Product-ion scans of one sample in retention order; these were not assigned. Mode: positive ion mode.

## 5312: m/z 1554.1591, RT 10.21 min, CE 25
86.097 ... 3
184.073 ... 100
718.574 ... 7
786.599 ... 12
836.615 ... 8
1554.180 ... 2

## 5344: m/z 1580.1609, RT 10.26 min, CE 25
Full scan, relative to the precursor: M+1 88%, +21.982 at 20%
86.097 ... 3
184.073 ... 100
812.615 ... 11
836.614 ... 11

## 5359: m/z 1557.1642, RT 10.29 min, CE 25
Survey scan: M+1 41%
86.097 ... 3
184.073 ... 100
185.076 ... 6
812.615 ... 11
813.618 ... 13

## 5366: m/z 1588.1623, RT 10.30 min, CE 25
86.097 ... 3
184.073 ... 100
812.614 ... 22

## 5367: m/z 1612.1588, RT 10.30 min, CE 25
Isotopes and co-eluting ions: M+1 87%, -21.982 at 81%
86.097 ... 4
184.073 ... 100
836.614 ... 21

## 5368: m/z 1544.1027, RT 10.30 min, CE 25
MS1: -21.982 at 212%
79.055 ... 3
81.070 ... 4
91.054 ... 4
93.070 ... 4
95.086 ... 5
119.085 ... 4
133.101 ... 3
164.008 ... 3
184.073 ... 21
203.179 ... 4
307.299 ... 4
341.304 ... 29
385.272 ... 70
392.291 ... 27
627.533 ... 100
635.538 ... 8
768.549 ... 3
776.557 ... 3

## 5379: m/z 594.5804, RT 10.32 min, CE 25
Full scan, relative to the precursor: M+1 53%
88.076 ... 2
283.262 ... 26
338.340 ... 34
356.351 ... 2
594.580 ... 100

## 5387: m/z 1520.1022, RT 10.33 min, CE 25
79.055 ... 3
81.070 ... 7
91.054 ... 3
93.070 ... 4
95.086 ... 7
109.101 ... 4
121.101 ... 3
184.073 ... 6
294.315 ... 3
307.300 ... 5
385.272 ... 78
386.276 ... 33
392.291 ... 32
393.294 ... 10
603.533 ... 100
604.537 ... 83
635.538 ... 5
636.542 ... 6

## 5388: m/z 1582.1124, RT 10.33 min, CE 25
79.055 ... 4
81.070 ... 6
91.054 ... 6
93.070 ... 5
95.086 ... 7
119.085 ... 4
131.085 ... 4
184.073 ... 100
185.076 ... 11
385.272 ... 59
386.276 ... 21
392.291 ... 22
393.295 ... 7
635.539 ... 4
665.549 ... 95
666.552 ... 84
837.617 ... 5
838.623 ... 6

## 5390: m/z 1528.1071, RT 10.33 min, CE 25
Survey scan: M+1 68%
79.055 ... 4
81.070 ... 7
91.054 ... 4
93.070 ... 6
95.086 ... 7
107.085 ... 4
121.101 ... 5
184.073 ... 39
294.315 ... 4
307.299 ... 6
364.260 ... 28
385.272 ... 100
389.304 ... 84
392.291 ... 38
611.539 ... 9
628.538 ... 5
635.538 ... 10
776.559 ... 5

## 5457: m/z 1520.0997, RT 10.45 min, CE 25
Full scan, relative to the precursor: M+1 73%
81.070 ... 5
93.070 ... 2
95.086 ... 4
107.086 ... 2
109.101 ... 2
121.101 ... 2
184.073 ... 34
307.298 ... 3
341.307 ... 2
385.273 ... 60
389.305 ... 3
392.291 ... 22
603.534 ... 100
627.531 ... 6
635.537 ... 7
776.556 ... 4

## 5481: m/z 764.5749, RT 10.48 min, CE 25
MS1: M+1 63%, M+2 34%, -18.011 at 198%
81.070 ... 4
91.054 ... 3
93.070 ... 3
95.086 ... 3
102.128 ... 100
109.101 ... 2
119.085 ... 2
184.073 ... 11
185.076 ... 2
280.299 ... 2
378.276 ... 8
387.288 ... 27
623.502 ... 25

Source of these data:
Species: Mus musculus
MS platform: Thermo Q Exactive Plus Orbitrap
Time: 3 h NAC
Genotype: wild type
Method: positive mode, reversed phase C18
Treatment: 24 h fasting then N-acetylcysteine
Material: liver
This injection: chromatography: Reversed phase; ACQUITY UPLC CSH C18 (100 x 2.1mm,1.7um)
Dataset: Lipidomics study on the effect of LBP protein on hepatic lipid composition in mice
